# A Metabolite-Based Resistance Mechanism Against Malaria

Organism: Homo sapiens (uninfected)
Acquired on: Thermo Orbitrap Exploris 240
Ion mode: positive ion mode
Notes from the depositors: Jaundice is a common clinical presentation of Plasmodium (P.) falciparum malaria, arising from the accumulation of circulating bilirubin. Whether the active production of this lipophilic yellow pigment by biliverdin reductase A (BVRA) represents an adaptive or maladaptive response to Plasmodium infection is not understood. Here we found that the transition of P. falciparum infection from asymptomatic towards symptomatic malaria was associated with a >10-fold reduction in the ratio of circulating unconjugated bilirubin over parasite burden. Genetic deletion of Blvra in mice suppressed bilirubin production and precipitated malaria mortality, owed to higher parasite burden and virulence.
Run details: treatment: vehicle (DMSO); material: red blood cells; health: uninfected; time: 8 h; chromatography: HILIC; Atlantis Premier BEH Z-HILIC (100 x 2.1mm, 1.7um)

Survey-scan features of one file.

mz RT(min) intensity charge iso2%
176.1309 6.25 3.8e5 - -
278.1164 6.25 1.9e5 1 -
176.1337 6.25 1.4e5 - -
138.0484 6.25 1.1e5 - -
155.0685 6.25 9.9e4 - -
177.1249 6.25 8.3e4 - -
203.2226 6.25 7.0e4 - -
276.1009 6.25 7.0e4 - -
251.9832 6.25 6.5e4 - -
356.0263 6.25 5.7e4 - -
212.1279 6.25 5.2e4 - -
147.1206 6.27 3.1e5 - -
83.0602 6.27 2.2e5 - -
113.1071 6.27 2.2e5 - -
276.1549 6.27 2.0e5 - -
100.1118 6.27 1.5e5 - -
258.1267 6.27 6.8e4 - -
707.4896 6.27 5.1e4 1 -
214.0837 6.27 5.0e4 - -
171.1489 6.28 2.5e5 - -
72.0806 6.28 1.4e5 - -
241.1476 6.28 1.1e5 - -
150.1122 6.28 9.1e4 - -
364.3415 6.28 5.0e4 - -
194.1172 6.31 4.3e5 - -
202.1434 6.31 1.6e5 - -
79.0210 6.33 2.5e5 - -
174.1122 6.33 2.0e5 - -
184.9852 6.35 4.6e5 - -
146.1130 6.35 3.8e5 - -
146.1117 6.35 2.1e5 - -
146.1106 6.35 8.4e4 - -
146.0922 6.35 6.6e4 - -
83.0602 6.36 2.0e5 - -
87.0439 6.36 1.4e5 - -
145.1333 6.36 6.5e4 - -
130.1588 6.38 4.3e5 - -
184.0731 6.38 4.5e4 - -
166.0859 6.39 5.8e4 - -
146.1218 6.41 5.0e5 - -
113.1071 6.41 2.3e5 - -
146.1232 6.41 1.2e5 - -
238.1435 6.41 6.1e4 - -
251.0693 6.42 4.1e5 1 5
188.1222 6.42 1.1e5 - -
146.1258 6.42 6.9e4 - -
146.1203 6.44 3.4e5 - -
186.9806 6.44 2.0e5 1 -
188.1322 6.44 1.2e5 - -
241.1460 6.44 9.0e4 - -
146.0940 6.44 5.2e4 - -
73.0759 6.44 5.1e4 - -
226.0118 6.44 4.4e4 - -
117.1020 6.45 4.6e4 - -
214.1434 6.48 1.7e5 1 -
287.1538 6.48 5.1e4 - -
72.0806 6.53 1.5e5 - -
130.1588 6.55 4.4e5 - -
388.3163 6.55 6.1e4 - -
195.1224 6.56 3.5e5 - -
97.0758 6.56 1.0e5 - -
115.0864 6.56 6.7e4 - -
194.1172 6.59 5.2e5 - -
83.0602 6.59 2.1e5 - -
200.1278 6.59 1.8e5 - -
241.1465 6.59 9.7e4 - -
232.1095 6.61 4.4e5 1 34
113.1071 6.64 2.5e5 - -
176.1309 6.64 1.8e5 - -
158.1173 6.64 1.5e5 - -
90.0911 6.64 1.4e5 - -
230.1131 6.65 2.9e5 - -
374.3007 6.67 1.3e5 - -
375.3210 6.67 8.1e4 - -
233.1491 6.67 5.6e4 - -
293.1491 6.68 8.2e4 - -
212.1059 6.68 6.9e4 - -
172.0965 6.68 5.3e4 - -
184.9852 6.70 5.7e5 - -
168.1128 6.70 6.2e4 - -
278.1164 6.71 4.2e5 1 6
241.1476 6.71 1.4e5 - -
242.1514 6.71 1.3e5 - -
176.1238 6.71 1.2e5 - -
273.9990 6.71 8.5e4 - -
189.9873 6.71 6.6e4 - -
174.0134 6.71 6.0e4 - -
130.0496 6.71 5.0e4 - -
708.5101 6.71 4.8e4 1 -
346.1967 6.71 4.4e4 - -
619.1624 6.71 4.3e4 - -
168.0686 6.73 1.3e5 - -
230.1382 6.73 7.5e4 - -
203.1386 6.75 5.1e5 - -
217.1542 6.75 9.5e4 - -
175.9542 6.75 5.5e4 - -
160.0894 6.75 4.4e4 - -
130.1587 6.76 3.6e5 - -
182.1648 6.76 6.3e4 - -
162.1121 6.78 2.3e5 - -
228.1161 6.78 5.2e4 - -
174.1121 6.79 2.0e5 - -
119.0897 6.81 5.4e5 1 -
88.0755 6.81 3.4e5 - -
182.1171 6.81 2.0e5 1 -
148.0966 6.81 9.7e4 - -
202.0528 6.82 4.7e5 1 8
130.1588 6.82 3.7e5 - -
588.2110 6.82 1.2e5 1 -
276.1548 6.84 2.9e5 1 -
144.9566 6.85 1.7e5 - -
122.0994 6.85 1.3e5 - -
733.2541 6.85 9.6e4 1 -
100.0754 6.85 6.5e4 - -
310.0617 6.85 5.5e4 - -
221.0089 6.85 5.5e4 - -
262.0354 6.85 4.9e4 - -
162.9671 6.85 4.3e4 - -
294.0878 6.85 4.3e4 - -
104.0704 6.87 2.6e5 - -
160.0919 6.87 1.4e5 - -
220.0110 6.87 1.0e5 - -
130.0860 6.87 9.8e4 - -
261.0375 6.87 9.2e4 - -
447.3419 6.87 7.0e4 1 -
167.0125 6.87 6.2e4 - -
119.0830 6.87 5.7e4 - -
368.2190 6.87 5.7e4 - -
101.0594 6.87 5.2e4 - -
222.0064 6.87 4.2e4 - -
242.9907 6.88 1.0e5 - -
284.0173 6.88 6.4e4 - -
258.9648 6.88 5.8e4 - -
116.0704 6.90 3.5e5 - -
244.1110 6.90 3.0e5 1 7
200.1213 6.90 9.0e4 - -
125.1071 6.90 5.7e4 - -
216.1225 6.90 5.5e4 - -
203.1313 6.91 1.0e5 - -
200.1278 6.93 4.9e5 - -
88.0755 6.93 4.6e5 1 -
121.0871 6.93 4.0e5 - -
186.9806 6.93 2.3e5 - -
184.1329 6.93 1.5e5 - -
204.1033 6.93 8.1e4 - -
219.1448 6.93 4.7e4 - -
70.0650 6.95 2.6e5 - -
319.1858 6.95 5.6e4 - -
188.1278 6.96 5.6e5 - -
184.9852 6.96 5.4e5 - -
132.1017 6.96 4.2e5 - -
130.1588 6.96 4.0e5 - -
218.1496 6.96 4.0e5 1 -
172.1329 6.96 3.5e5 1 -
362.2280 6.96 1.7e5 1 -
100.0755 6.96 1.3e5 - -
114.0911 6.96 1.0e5 - -
241.0945 6.96 8.8e4 - -
190.9791 6.96 5.8e4 - -
225.1206 6.98 1.7e5 - -
185.1282 6.98 1.6e5 - -
76.0391 6.98 1.6e5 - -
174.1065 6.98 6.3e4 - -
194.1383 6.99 3.3e5 1 -
79.0210 6.99 2.0e5 - -
203.1340 6.99 2.0e5 - -
241.1478 6.99 1.1e5 - -
221.0917 6.99 1.0e5 - -
201.1595 7.01 4.6e4 - -
158.0920 7.02 7.7e4 - -
139.9876 7.02 6.8e4 - -
89.1071 7.02 4.4e4 - -
72.0806 7.04 3.5e5 - -
174.1070 7.04 1.5e5 - -
120.0838 7.05 2.8e5 - -
113.1071 7.05 2.4e5 - -
237.0866 7.05 2.0e5 1 -
106.0860 7.05 8.7e4 - -
358.1256 7.05 6.7e4 - -
196.0941 7.07 1.8e5 1 -
175.1092 7.07 8.4e4 - -
731.2385 7.07 7.5e4 1 -
276.1436 7.07 6.8e4 - -
707.4895 7.07 6.3e4 - -
283.1318 7.07 4.9e4 - -
146.0809 7.09 5.2e5 1 -
175.1437 7.09 4.9e5 1 -
212.0680 7.09 8.7e4 - -
121.0906 7.09 5.6e4 - -
259.0219 7.09 4.8e4 - -
165.0510 7.09 4.6e4 - -
116.0730 7.10 2.9e5 - -
158.0921 7.10 2.5e5 - -
116.0726 7.10 2.1e5 - -
117.0674 7.10 1.8e5 - -
174.1075 7.10 1.6e5 - -
160.0342 7.10 1.1e5 - -
403.1141 7.10 1.0e5 - -
116.0744 7.10 9.9e4 - -
425.0961 7.10 8.4e4 - -
